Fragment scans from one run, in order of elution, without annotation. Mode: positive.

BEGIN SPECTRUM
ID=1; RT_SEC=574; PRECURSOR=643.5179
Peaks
641.4193[94]
520.5005[143]
519.4935[377]
518.4902[955]
502.4949[126]
501.4835[333]
500.4786[999]
338.1695[83]
337.1674[393]
334.2990[61]
281.2536[61]
280.2505[243]
263.2398[100]
262.2377[623]
END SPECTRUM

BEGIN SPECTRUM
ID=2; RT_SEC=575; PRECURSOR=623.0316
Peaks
623.0317[999]
558.0139[281]
541.0035[99]
540.0040[857]
477.9846[311]
475.9907[183]
457.9779[65]
455.9839[148]
415.9671[82]
413.9722[118]
393.9641[167]
369.1961[245]
331.9417[61]
289.9288[60]
END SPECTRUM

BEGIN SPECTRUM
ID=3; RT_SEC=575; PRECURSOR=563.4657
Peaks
561.4511[108]
560.5276[152]
338.1689[183]
337.1674[999]
314.2650[217]
313.2635[815]
310.3020[142]
307.2165[191]
282.2645[226]
233.1741[199]
215.1593[162]
149.1082[189]
147.0905[128]
135.0907[175]
END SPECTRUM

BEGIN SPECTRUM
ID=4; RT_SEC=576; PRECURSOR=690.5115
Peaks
690.5122[999]
688.4851[41]
687.5426[32]
687.4857[63]
628.5236[22]
627.5178[119]
626.5135[320]
440.2971[21]
439.2986[100]
438.2942[370]
376.3064[18]
375.3029[55]
374.2933[162]
355.1792[17]
END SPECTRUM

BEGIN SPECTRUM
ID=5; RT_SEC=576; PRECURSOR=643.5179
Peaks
641.4785[56]
641.4338[87]
520.5026[137]
519.4948[341]
518.4902[920]
502.4936[166]
501.4832[424]
500.4798[999]
337.1688[63]
281.2548[57]
280.2491[273]
264.2528[58]
263.2426[150]
262.2387[678]
END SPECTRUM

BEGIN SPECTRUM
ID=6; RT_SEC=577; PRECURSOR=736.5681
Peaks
734.5333[76]
733.4929[129]
613.5557[108]
611.5395[92]
433.3231[78]
432.3225[182]
376.2863[270]
362.2679[263]
361.2656[999]
307.2896[204]
269.2115[106]
203.1590[147]
184.0518[549]
182.0373[324]
END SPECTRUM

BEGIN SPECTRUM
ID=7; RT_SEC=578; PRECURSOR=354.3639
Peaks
354.3635[999]
312.3194[11]
310.3365[14]
205.0625[11]
184.8657[10]
181.0643[11]
163.0553[19]
130.0946[17]
123.0533[13]
123.0111[16]
116.0793[19]
102.0608[27]
97.0327[18]
END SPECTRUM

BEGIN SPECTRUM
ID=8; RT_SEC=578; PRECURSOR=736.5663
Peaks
733.4949[91]
613.5560[202]
611.5323[86]
434.3303[89]
432.3287[103]
377.2961[116]
376.2897[189]
362.2669[171]
361.2662[999]
269.2126[73]
203.1590[72]
184.0519[413]
182.0366[331]
129.0263[75]
END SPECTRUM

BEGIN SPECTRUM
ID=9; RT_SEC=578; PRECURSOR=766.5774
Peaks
766.5731[337]
764.5582[180]
763.6073[69]
763.5375[137]
710.5195[145]
709.5086[310]
708.5004[187]
707.5018[467]
583.5050[83]
561.5228[88]
361.2664[122]
321.3062[279]
184.0516[999]
146.9552[213]
END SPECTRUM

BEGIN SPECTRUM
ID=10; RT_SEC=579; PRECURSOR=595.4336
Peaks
595.4321[413]
593.4247[96]
593.3092[26]
592.6747[57]
592.3952[39]
343.2173[28]
341.1923[70]
340.1867[300]
339.1829[999]
338.1702[35]
337.1678[35]
END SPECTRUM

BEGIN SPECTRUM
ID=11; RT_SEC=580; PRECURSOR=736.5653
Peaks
734.5028[85]
733.5009[71]
613.5532[120]
432.3159[174]
377.2908[71]
376.2894[253]
362.2677[173]
361.2652[999]
307.2899[78]
269.2168[81]
203.1600[95]
184.0519[408]
182.0359[304]
119.0562[95]
END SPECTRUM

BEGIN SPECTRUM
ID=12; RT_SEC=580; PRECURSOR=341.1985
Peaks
341.1980[999]
339.3413[78]
339.1838[175]
339.1323[163]
299.2635[64]
296.3185[87]
277.1293[69]
223.0758[58]
209.0583[83]
204.0519[82]
192.0554[67]
124.9958[70]
122.0708[55]
121.0739[56]
END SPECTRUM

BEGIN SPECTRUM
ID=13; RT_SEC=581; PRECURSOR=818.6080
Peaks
818.6066[778]
816.6028[322]
815.6210[61]
799.5989[61]
798.5911[94]
761.5389[150]
760.5381[524]
759.5329[999]
636.5416[113]
635.5370[318]
613.5519[122]
184.0522[390]
146.9566[279]
104.0743[62]
END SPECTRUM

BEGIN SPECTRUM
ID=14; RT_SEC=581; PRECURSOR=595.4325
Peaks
595.4344[999]
593.6732[59]
593.5096[79]
593.4163[180]
592.6768[118]
592.4309[81]
345.2252[59]
343.2143[71]
341.1971[330]
340.1842[140]
339.1829[943]
338.1730[109]
337.1642[180]
277.1656[146]
END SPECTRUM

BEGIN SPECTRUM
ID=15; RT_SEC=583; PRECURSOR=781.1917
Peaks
781.1915[999]
779.5770[68]
779.5408[50]
778.6414[51]
778.5823[73]
518.4891[55]
500.4832[105]
357.0569[63]
356.0601[70]
355.0642[58]
285.0021[44]
262.2394[71]
184.0526[455]
146.9576[45]
END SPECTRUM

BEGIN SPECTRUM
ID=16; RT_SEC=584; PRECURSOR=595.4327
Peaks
595.4343[556]
593.6736[21]
593.4125[80]
592.6749[33]
592.4050[21]
342.2019[24]
341.1996[105]
340.1874[217]
339.1838[999]
338.1692[73]
337.1666[87]
277.1668[57]
END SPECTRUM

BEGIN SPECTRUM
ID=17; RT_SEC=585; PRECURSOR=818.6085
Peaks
818.6073[879]
816.6014[466]
815.6371[100]
798.5908[141]
761.5447[222]
760.5381[699]
759.5316[999]
636.5394[159]
635.5367[407]
614.5640[62]
613.5580[109]
184.0527[460]
146.9569[341]
104.0752[72]
END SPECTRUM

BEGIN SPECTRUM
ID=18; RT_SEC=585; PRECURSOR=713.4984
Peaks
713.4984[999]
711.5371[61]
710.5369[38]
653.4748[63]
647.4220[18]
591.3568[15]
430.2228[24]
429.2187[86]
387.2091[32]
370.1999[43]
369.1959[133]
355.1787[20]
329.2016[18]
184.0522[20]
END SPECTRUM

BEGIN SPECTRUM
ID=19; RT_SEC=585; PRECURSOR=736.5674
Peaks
736.5579[104]
734.5152[135]
733.5389[103]
376.2908[229]
362.2679[341]
361.2644[999]
307.2881[144]
203.1587[102]
184.0527[372]
182.0364[360]
133.0729[110]
121.0721[104]
95.0538[100]
93.0360[101]
END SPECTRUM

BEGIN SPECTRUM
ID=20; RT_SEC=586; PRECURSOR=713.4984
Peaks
713.4987[999]
711.5422[119]
710.6255[21]
710.5403[49]
654.4836[42]
653.4769[38]
647.4200[16]
454.2874[17]
430.2237[26]
429.2181[81]
387.2049[26]
370.1978[51]
369.1952[200]
325.2607[16]
END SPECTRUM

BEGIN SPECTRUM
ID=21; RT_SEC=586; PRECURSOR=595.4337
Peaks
595.4322[802]
593.6810[103]
593.5186[102]
593.4128[290]
593.3384[101]
592.6772[190]
343.2161[117]
342.2058[84]
341.1985[453]
340.1858[172]
339.1833[999]
337.1660[205]
335.1732[94]
277.1675[463]
END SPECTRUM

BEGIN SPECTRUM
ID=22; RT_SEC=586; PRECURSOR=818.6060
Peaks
818.6098[799]
816.5993[413]
815.6431[103]
798.5955[125]
761.5400[133]
760.5330[443]
759.5318[999]
636.5439[170]
635.5383[293]
613.5540[166]
184.0530[396]
146.9558[200]
104.0762[83]
86.0626[90]
END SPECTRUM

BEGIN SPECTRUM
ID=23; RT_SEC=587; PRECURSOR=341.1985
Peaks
341.1996[999]
339.1824[451]
339.1355[54]
297.3184[88]
280.2498[55]
240.2130[56]
209.0625[70]
205.9895[52]
197.0562[138]
181.0572[80]
134.0088[60]
133.0726[66]
124.9932[52]
121.0357[55]
END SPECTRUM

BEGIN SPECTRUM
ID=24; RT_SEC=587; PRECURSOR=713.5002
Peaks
713.4977[999]
711.6291[18]
711.5428[341]
710.6254[30]
710.5363[35]
654.4688[14]
653.4734[50]
430.2271[21]
429.2208[63]
387.2075[23]
370.1983[41]
369.1965[171]
325.2613[24]
279.1596[19]
END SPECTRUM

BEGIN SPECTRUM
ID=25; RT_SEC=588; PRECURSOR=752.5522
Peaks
752.5486[999]
750.6388[60]
750.5314[100]
749.5206[89]
692.5214[94]
689.5547[147]
688.5480[276]
613.5557[66]
432.3028[71]
372.2832[58]
362.2652[86]
361.2648[128]
184.0526[75]
104.0754[65]
END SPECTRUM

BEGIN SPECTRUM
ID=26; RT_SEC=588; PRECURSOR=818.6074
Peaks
818.6042[800]
816.6002[404]
815.6089[97]
798.5844[106]
761.5449[133]
760.5381[483]
759.5303[999]
636.5370[207]
635.5382[272]
613.5613[95]
323.1030[73]
184.0519[330]
146.9561[217]
86.0626[125]
END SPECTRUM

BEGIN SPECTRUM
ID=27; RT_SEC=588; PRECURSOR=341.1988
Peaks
341.1998[999]
339.1859[181]
251.1100[45]
249.0710[44]
211.0763[40]
209.0593[64]
183.0423[42]
163.0930[57]
159.0943[53]
125.0654[45]
123.0133[51]
109.0695[56]
END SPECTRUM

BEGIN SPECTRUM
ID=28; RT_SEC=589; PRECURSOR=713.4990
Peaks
713.4970[999]
711.5411[827]
710.6299[30]
710.5333[38]
702.4052[29]
669.4028[31]
654.4749[21]
653.4767[33]
430.2199[31]
429.2184[110]
387.2083[23]
370.2010[47]
369.1966[157]
184.0516[31]
END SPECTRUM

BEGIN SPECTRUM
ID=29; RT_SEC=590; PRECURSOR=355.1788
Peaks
355.1763[999]
353.1780[147]
339.1757[67]
181.0644[57]
159.0928[96]
153.0659[75]
123.0880[61]
119.0586[59]
109.0728[70]
95.0170[62]
END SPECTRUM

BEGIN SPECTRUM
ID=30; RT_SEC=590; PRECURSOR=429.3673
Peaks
429.3685[189]
427.2944[85]
219.1202[119]
205.1032[209]
191.0857[156]
177.0687[207]
175.0900[57]
167.0472[105]
166.0712[102]
165.0680[999]
163.0873[104]
151.0502[55]
149.0702[129]
137.0701[50]
END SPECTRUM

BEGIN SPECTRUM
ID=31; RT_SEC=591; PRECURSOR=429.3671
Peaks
429.3685[145]
219.1196[90]
205.1035[121]
201.1065[54]
191.0859[150]
187.0913[57]
177.0690[207]
175.0896[102]
167.0473[120]
166.0722[90]
165.0679[999]
163.0888[206]
149.0704[116]
137.0697[64]
END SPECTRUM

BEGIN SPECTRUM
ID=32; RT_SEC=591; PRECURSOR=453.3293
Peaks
453.3302[163]
451.2492[20]
321.1545[22]
237.0943[24]
221.0968[25]
205.0275[80]
188.0185[155]
187.0152[999]
END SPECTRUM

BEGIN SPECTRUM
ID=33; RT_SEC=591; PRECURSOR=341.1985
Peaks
341.1971[999]
339.1820[204]
279.1105[101]
253.1325[63]
237.0881[59]
209.0568[79]
165.0764[63]
149.0709[53]
137.0697[70]
129.0374[58]
123.0128[64]
111.0495[86]
105.0391[55]
95.0531[55]
END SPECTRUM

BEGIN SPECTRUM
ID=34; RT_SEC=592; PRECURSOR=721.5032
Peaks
721.5016[999]
719.4854[345]
573.4749[101]
572.4707[400]
571.4686[984]
570.4574[205]
569.4520[449]
469.3173[81]
466.2620[140]
465.2583[655]
463.2408[163]
315.2187[77]
185.0565[57]
184.0515[648]
END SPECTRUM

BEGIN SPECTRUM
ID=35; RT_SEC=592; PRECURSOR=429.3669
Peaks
429.3672[147]
427.2963[57]
219.1199[109]
205.1027[181]
192.0880[49]
191.0858[160]
177.0697[108]
175.0894[51]
166.0705[120]
165.0682[999]
163.0867[167]
149.0709[156]
135.0521[58]
95.0525[60]
END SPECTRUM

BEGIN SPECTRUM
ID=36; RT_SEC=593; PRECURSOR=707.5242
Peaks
707.5244[999]
705.5085[343]
704.5651[9]
644.5269[9]
634.4576[11]
633.4509[21]
605.4565[10]
571.4658[8]
453.2829[9]
452.2794[51]
451.2771[194]
450.2639[20]
449.2640[64]
377.2010[12]
END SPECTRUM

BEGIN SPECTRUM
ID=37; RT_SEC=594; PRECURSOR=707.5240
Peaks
707.5245[999]
705.5087[657]
634.4537[21]
633.4547[29]
605.4514[23]
452.2797[80]
451.2784[253]
450.2666[39]
449.2619[113]
377.2022[28]
END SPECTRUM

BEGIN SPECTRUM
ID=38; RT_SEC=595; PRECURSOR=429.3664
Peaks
429.3652[79]
427.2969[142]
233.1367[64]
219.1167[73]
205.1059[72]
191.0862[122]
181.0645[60]
177.0702[195]
175.0896[50]
165.0675[999]
164.0954[57]
163.0880[115]
149.0712[138]
109.0706[52]
END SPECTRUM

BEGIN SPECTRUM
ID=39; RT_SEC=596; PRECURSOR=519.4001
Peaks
519.3994[999]
517.4136[13]
517.3729[18]
517.2580[108]
516.4139[8]
477.3551[18]
262.2368[19]
238.1305[11]
237.1299[75]
219.0800[6]
184.8660[8]
139.0499[6]
133.0744[9]
109.0678[6]
END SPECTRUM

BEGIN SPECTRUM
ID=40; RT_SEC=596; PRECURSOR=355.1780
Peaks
355.1768[999]
353.1497[340]
312.3510[101]
311.0905[80]
235.1180[86]
209.0562[87]
184.8688[149]
181.0613[136]
153.0644[97]
149.1074[93]
147.0933[97]
123.0151[149]
93.0367[143]
74.0226[157]
END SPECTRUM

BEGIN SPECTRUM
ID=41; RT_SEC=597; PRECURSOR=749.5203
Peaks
749.5197[999]
747.6080[15]
747.5359[11]
746.6083[38]
498.3104[47]
497.3046[170]
494.2748[21]
493.2722[65]
361.2662[10]
313.2607[19]
239.2208[10]
186.0571[9]
185.0546[27]
184.0517[427]
END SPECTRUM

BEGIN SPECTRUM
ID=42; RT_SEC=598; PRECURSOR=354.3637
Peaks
354.3631[999]
312.3526[21]
299.9990[21]
263.1118[30]
223.0745[28]
195.0784[20]
153.0279[21]
124.9922[30]
123.0134[24]
END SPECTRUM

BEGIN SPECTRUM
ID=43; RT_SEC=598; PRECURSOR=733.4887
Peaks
733.4914[999]
731.5272[159]
730.5259[178]
673.4649[118]
668.5181[150]
480.3057[82]
416.3075[89]
383.3597[97]
361.2658[246]
321.3017[95]
297.0833[212]
279.0720[264]
251.0770[108]
184.0529[157]
END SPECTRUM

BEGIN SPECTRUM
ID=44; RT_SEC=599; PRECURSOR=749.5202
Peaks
749.5202[999]
747.6072[31]
746.6074[52]
498.3077[49]
497.3046[176]
494.2787[24]
493.2732[73]
361.2613[15]
314.2657[17]
313.2612[29]
185.0556[66]
184.0523[697]
END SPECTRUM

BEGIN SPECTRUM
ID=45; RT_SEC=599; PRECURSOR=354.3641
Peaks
354.3639[999]
352.1751[40]
310.3320[81]
295.1382[55]
293.1570[68]
253.1211[50]
237.0939[41]
223.0759[95]
181.0620[63]
178.0729[45]
163.0526[43]
147.0542[40]
124.0547[49]
123.0119[42]
END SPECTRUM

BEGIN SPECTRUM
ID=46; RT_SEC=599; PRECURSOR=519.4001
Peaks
519.3988[999]
517.4590[54]
517.3698[137]
517.2675[162]
516.4454[53]
516.4078[44]
516.3577[48]
500.4868[48]
461.2864[46]
280.2472[41]
249.1741[41]
237.1291[131]
183.0428[62]
97.0318[38]
END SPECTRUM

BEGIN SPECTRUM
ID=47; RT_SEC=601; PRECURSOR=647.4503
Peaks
647.4495[999]
645.4970[39]
581.4563[35]
536.3282[61]
535.3226[201]
521.5084[52]
520.5031[100]
519.4904[37]
503.4983[47]
502.4932[109]
416.3143[33]
352.3126[171]
280.2513[41]
264.2547[103]
END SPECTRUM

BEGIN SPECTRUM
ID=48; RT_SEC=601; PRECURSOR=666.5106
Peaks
666.5110[999]
664.5062[35]
663.4427[35]
612.4846[56]
611.4612[486]
603.5154[143]
602.5129[373]
439.2983[81]
438.2956[425]
374.2964[144]
355.2145[459]
315.2202[37]
253.0545[39]
147.9878[53]
END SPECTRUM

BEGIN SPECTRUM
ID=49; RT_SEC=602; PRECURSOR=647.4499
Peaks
647.4509[999]
645.4981[44]
644.4621[37]
537.3373[41]
536.3280[60]
535.3226[125]
521.5079[31]
520.5057[69]
502.4945[52]
423.1947[27]
352.3132[37]
280.2510[24]
264.2548[58]
213.0580[26]
END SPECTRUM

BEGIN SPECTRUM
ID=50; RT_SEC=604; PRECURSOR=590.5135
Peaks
587.5469[267]
554.4930[339]
337.1671[999]
280.2498[899]
275.2242[193]
274.2389[517]
257.2105[583]
173.1103[189]
159.0934[190]
145.0743[258]
133.0738[169]
131.0577[173]
95.0528[323]
81.0349[267]
END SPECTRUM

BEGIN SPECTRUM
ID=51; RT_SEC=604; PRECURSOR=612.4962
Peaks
612.4958[999]
610.4530[55]
610.3441[65]
609.6738[68]
609.4504[53]
609.3370[78]
592.6042[34]
355.2071[27]
353.1979[25]
295.1447[26]
282.2686[33]
251.0740[27]
223.0756[28]
193.0624[37]
END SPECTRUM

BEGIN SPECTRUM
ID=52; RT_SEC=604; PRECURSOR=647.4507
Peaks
647.4498[999]
645.4988[131]
644.4794[76]
589.4459[148]
537.3322[99]
535.3229[225]
521.5103[129]
520.5063[250]
503.4974[128]
502.4944[228]
477.3126[111]
280.2485[90]
264.2541[297]
213.0571[159]
END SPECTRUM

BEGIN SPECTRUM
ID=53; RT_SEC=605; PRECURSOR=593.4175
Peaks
593.4169[136]
339.1750[25]
338.1706[217]
337.1674[999]
END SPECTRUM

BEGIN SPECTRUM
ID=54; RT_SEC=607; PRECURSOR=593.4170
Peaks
593.4151[120]
339.1754[34]
338.1713[240]
337.1671[999]
END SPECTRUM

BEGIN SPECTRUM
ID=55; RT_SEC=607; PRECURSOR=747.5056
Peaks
747.5043[999]
745.5450[219]
744.5400[352]
688.4855[64]
687.4801[146]
684.5247[46]
575.3550[60]
308.1411[42]
270.0913[36]
269.0867[233]
251.0760[188]
233.0643[57]
185.0539[53]
184.0523[941]
END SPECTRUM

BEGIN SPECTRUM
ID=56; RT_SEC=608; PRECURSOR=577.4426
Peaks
577.4427[999]
575.4660[17]
575.4196[17]
575.3845[8]
574.4526[6]
536.3992[6]
535.3928[22]
326.2401[6]
325.2042[18]
323.1854[18]
319.2143[6]
296.1768[13]
295.1749[94]
237.1281[9]
END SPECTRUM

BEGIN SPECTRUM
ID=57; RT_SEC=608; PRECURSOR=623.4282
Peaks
621.4538[133]
558.0128[264]
540.0030[890]
477.9843[294]
475.9884[185]
455.9833[220]
415.9653[130]
413.9713[128]
393.9636[160]
369.1946[137]
368.1841[348]
367.1792[999]
351.9489[108]
323.1879[161]
END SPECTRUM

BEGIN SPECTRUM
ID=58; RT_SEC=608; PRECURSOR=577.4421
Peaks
577.4427[999]
575.4600[11]
575.4189[13]
575.3973[12]
536.3952[10]
535.3944[19]
325.2033[10]
323.1857[17]
296.1816[17]
295.1752[115]
253.1239[6]
238.1370[6]
237.1297[17]
END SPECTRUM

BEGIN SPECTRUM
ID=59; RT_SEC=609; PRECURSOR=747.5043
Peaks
747.5048[649]
745.5460[289]
744.5422[513]
687.4837[83]
684.5153[82]
576.4927[36]
575.3540[46]
572.3901[35]
269.0865[165]
252.0822[35]
251.0764[247]
233.0648[69]
185.0567[98]
184.0522[999]
END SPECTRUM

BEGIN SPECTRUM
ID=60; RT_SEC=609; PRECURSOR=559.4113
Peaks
557.4528[999]
556.4439[124]
538.5164[317]
520.4987[113]
318.2893[119]
301.2002[251]
300.2777[244]
283.2716[157]
282.2629[201]
267.1028[129]
264.2530[220]
181.0553[108]
145.0755[129]
123.0139[168]
END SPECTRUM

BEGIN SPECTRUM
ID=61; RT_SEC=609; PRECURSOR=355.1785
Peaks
355.1774[999]
353.1477[82]
339.1771[64]
301.2230[58]
295.1442[59]
277.1344[64]
223.0756[107]
209.0575[69]
181.0618[68]
167.0473[55]
150.1092[55]
145.0750[69]
124.9945[85]
121.0713[95]
END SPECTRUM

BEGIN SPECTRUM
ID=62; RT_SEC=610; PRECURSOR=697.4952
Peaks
697.4880[999]
695.5412[212]
694.5358[434]
639.4905[67]
638.4820[260]
637.4811[595]
630.5377[62]
440.2974[54]
439.3028[79]
438.2997[86]
382.2357[192]
381.2322[688]
374.2921[76]
225.0590[45]
END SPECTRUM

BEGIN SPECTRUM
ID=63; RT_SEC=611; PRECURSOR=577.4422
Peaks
577.4407[999]
575.4642[91]
575.4174[114]
574.4374[40]
535.3917[28]
326.2124[36]
325.2022[367]
324.1984[28]
323.1851[118]
321.1674[40]
295.1745[100]
253.1245[29]
209.0604[35]
123.0118[33]
END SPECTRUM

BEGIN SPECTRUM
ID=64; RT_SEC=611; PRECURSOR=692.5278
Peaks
692.5266[999]
690.5096[15]
689.5443[21]
637.4837[33]
630.5359[43]
629.5289[125]
628.5260[270]
440.3020[36]
439.3003[88]
438.2955[331]
381.2283[23]
376.3046[15]
375.2997[40]
374.2942[147]
END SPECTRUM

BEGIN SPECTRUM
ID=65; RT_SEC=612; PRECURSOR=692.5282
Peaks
692.5280[999]
690.5416[56]
690.4927[31]
689.5295[62]
630.5380[29]
629.5344[122]
628.5276[286]
558.4879[23]
440.2751[19]
439.3010[59]
438.2968[325]
375.2968[38]
374.2939[222]
236.1461[17]
END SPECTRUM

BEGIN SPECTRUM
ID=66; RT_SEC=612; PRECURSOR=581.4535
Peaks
581.4508[495]
579.4363[270]
579.3438[33]
578.6677[29]
578.5840[28]
578.4437[54]
327.2157[72]
326.2067[251]
325.2034[999]
323.1880[63]
307.1914[62]
262.2385[55]
175.1249[32]
107.0547[32]
END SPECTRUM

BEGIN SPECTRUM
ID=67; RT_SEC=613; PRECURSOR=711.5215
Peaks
709.5569[49]
379.3135[47]
334.1990[239]
333.1955[999]
302.1695[46]
301.1682[193]
283.1591[77]
273.1732[58]
203.0864[76]
191.0856[42]
177.0695[76]
165.0678[135]
163.0524[71]
151.0502[52]
END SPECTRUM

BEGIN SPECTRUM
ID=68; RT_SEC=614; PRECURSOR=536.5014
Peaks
518.4914[30]
281.2535[44]
280.2506[167]
264.2459[20]
263.2418[222]
262.2384[999]
256.2491[36]
250.2375[85]
94.0323[30]
END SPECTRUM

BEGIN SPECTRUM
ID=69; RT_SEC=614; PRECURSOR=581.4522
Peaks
581.4510[794]
579.4379[999]
579.3405[73]
579.2934[84]
578.6629[70]
578.4433[148]
327.2168[206]
326.2072[168]
325.2024[522]
325.1696[72]
324.1949[112]
323.1840[189]
307.1918[79]
262.2392[127]
END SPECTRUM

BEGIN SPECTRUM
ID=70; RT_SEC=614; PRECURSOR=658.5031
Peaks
658.5019[999]
656.4897[87]
602.4468[102]
601.4440[350]
549.3386[225]
547.3785[51]
546.3743[177]
489.3155[193]
377.1877[83]
226.0594[51]
225.0578[634]
207.0464[133]
179.0491[73]
161.0370[58]
END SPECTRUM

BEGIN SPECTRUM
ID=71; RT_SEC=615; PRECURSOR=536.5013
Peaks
518.4911[27]
281.2544[36]
280.2501[177]
263.2412[198]
262.2380[999]
256.2488[38]
250.2377[86]
94.0328[31]
END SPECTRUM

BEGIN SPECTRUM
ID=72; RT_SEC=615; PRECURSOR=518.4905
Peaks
516.3653[57]
515.3946[59]
515.3521[100]
280.2502[214]
263.2400[194]
262.2380[999]
250.2351[76]
197.0593[43]
195.0768[42]
135.0884[39]
123.0499[40]
122.0688[43]
121.0718[43]
94.0306[53]
END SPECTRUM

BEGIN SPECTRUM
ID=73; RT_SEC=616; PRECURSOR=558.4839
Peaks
558.4802[999]
556.4433[115]
555.4380[187]
555.3105[57]
389.1907[76]
303.2156[196]
301.2013[68]
237.0956[63]
235.1170[59]
221.0989[60]
197.0575[55]
181.0624[68]
123.0128[69]
119.0566[57]
END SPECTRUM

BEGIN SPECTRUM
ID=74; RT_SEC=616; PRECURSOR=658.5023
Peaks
658.5022[999]
656.4822[129]
655.5599[70]
655.4876[94]
655.3718[62]
601.4468[149]
549.3358[185]
546.3758[149]
489.3144[105]
377.1861[72]
243.0686[60]
225.0574[489]
207.0467[120]
151.0508[58]
END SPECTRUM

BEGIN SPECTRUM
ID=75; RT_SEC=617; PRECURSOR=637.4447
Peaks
637.4447[173]
635.4860[793]
383.2043[26]
382.1984[229]
381.1953[999]
353.2191[45]
321.1714[74]
END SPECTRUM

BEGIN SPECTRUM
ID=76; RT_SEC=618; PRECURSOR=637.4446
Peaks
637.4507[35]
635.4852[999]
382.1976[32]
381.1961[172]
353.2197[67]
END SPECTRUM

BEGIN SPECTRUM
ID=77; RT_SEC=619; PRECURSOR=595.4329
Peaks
595.4340[999]
593.6998[60]
593.4208[116]
593.2993[57]
592.6701[180]
342.1963[56]
341.1992[247]
340.1939[58]
339.2193[88]
339.1833[103]
338.1775[66]
337.1681[214]
310.3011[54]
209.0614[54]
END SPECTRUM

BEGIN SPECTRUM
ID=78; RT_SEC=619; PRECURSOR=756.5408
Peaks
756.5403[999]
754.6130[63]
754.5544[70]
753.5418[170]
752.5321[37]
697.5167[40]
696.5175[103]
645.4166[20]
644.4127[64]
584.3921[45]
437.1809[21]
320.1382[85]
274.1286[26]
184.0520[50]
END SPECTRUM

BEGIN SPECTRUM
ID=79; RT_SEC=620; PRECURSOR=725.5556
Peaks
725.5560[999]
723.5062[25]
722.6268[13]
686.4382[35]
685.4355[60]
594.5106[13]
593.5172[14]
495.2669[17]
471.3183[24]
470.3115[124]
469.3085[360]
337.2635[28]
317.1591[21]
181.0627[17]
END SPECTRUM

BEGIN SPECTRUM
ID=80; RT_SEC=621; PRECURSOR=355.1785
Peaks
355.1780[999]
353.1446[70]
352.3485[70]
295.1180[64]
267.1118[63]
223.0763[65]
218.0665[65]
193.0621[117]
181.0596[59]
180.0498[66]
179.0819[60]
132.9603[63]
129.0311[59]
123.0131[113]
END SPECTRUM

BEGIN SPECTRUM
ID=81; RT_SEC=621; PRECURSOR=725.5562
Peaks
725.5552[999]
723.5366[26]
722.5290[18]
686.4402[32]
685.4410[71]
593.5153[35]
470.3123[120]
469.3105[360]
337.2653[14]
331.1740[13]
317.1652[14]
181.0617[14]
123.0128[13]
95.0529[12]
END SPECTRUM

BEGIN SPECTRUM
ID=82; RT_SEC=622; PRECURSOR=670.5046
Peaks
670.5026[999]
668.5274[27]
667.5239[21]
630.3633[21]
612.4461[18]
611.4491[43]
559.3821[88]
558.3766[198]
447.2504[18]
446.2478[79]
418.3074[18]
417.3022[82]
341.1489[17]
137.0313[16]
END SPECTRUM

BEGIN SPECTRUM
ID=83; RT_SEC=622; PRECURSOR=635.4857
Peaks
635.4845[999]
633.5035[149]
633.4647[151]
633.3508[66]
633.1502[75]
632.4811[111]
594.4426[62]
575.4351[133]
381.1908[102]
379.2115[60]
353.2256[88]
181.0603[86]
123.0130[62]
121.0731[56]
END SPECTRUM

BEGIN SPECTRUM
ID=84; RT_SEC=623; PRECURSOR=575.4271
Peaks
575.4270[999]
573.5442[10]
573.4459[45]
572.5132[11]
572.4655[12]
465.3032[17]
464.3008[54]
463.2991[221]
352.1750[12]
351.1671[32]
323.1872[14]
211.0723[8]
181.0634[8]
157.0763[8]
END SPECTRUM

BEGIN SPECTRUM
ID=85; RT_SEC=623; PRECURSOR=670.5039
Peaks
670.5013[999]
668.5134[34]
667.4968[50]
612.4459[20]
611.4462[47]
560.3917[22]
559.3770[84]
558.3757[231]
446.2493[84]
418.3054[55]
417.3032[238]
334.1154[23]
137.0412[20]
123.0134[21]
END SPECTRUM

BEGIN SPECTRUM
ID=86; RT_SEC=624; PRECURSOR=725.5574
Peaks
725.5579[999]
723.5627[18]
723.5026[26]
687.4443[17]
686.4406[29]
685.4362[123]
594.5056[17]
593.5138[24]
470.3087[67]
469.3100[332]
422.3010[30]
337.2556[19]
317.1625[23]
123.0130[19]
END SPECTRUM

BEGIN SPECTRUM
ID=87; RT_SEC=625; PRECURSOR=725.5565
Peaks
725.5575[999]
723.5784[21]
723.5360[17]
723.4203[18]
722.5352[25]
686.4429[54]
685.4347[84]
593.5090[28]
470.3129[110]
469.3119[353]
319.1783[14]
317.1606[16]
181.0621[19]
123.0128[19]
END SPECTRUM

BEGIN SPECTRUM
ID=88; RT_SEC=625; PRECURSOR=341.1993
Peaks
341.1975[999]
339.1805[211]
339.1241[76]
215.1213[78]
209.0605[178]
193.0607[52]
183.0410[58]
END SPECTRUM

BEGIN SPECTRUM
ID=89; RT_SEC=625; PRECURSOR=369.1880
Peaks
367.2037[460]
367.1713[536]
309.1558[322]
299.1512[218]
280.2865[233]
237.0948[999]
223.0763[536]
183.0400[542]
179.0477[355]
165.0281[263]
163.0470[303]
123.0540[512]
123.0153[227]
109.0718[227]
END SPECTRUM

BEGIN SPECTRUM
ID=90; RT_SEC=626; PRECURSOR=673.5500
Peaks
673.5472[999]
671.5060[234]
671.3330[40]
670.5063[306]
564.3569[102]
563.3546[109]
451.2288[41]
418.3039[98]
417.3041[399]
339.1828[41]
310.2630[60]
181.0586[44]
149.1082[41]
121.0729[69]
END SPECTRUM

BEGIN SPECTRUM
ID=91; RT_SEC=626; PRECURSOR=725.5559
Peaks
725.5557[999]
723.5492[9]
723.3750[11]
687.4346[12]
686.4406[27]
685.4369[76]
594.5113[11]
593.5132[34]
497.3472[9]
471.3181[27]
470.3131[105]
469.3095[408]
409.2657[10]
337.2621[21]
END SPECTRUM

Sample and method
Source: Sarcophyton glaucum
MS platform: maXis
Preparation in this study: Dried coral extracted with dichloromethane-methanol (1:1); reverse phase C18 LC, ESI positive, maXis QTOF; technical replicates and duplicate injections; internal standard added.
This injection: material: soft coral crude extract; setting: West Channel; latitude and longitude as deposited: 7.54 N, 134.47 E; strain: S. glaucum clade F; method: C18 reverse phase, ESI positive, maXis; extract: dichloromethane-methanol (1:1)
Data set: Sarcophyton coral samples from Palau
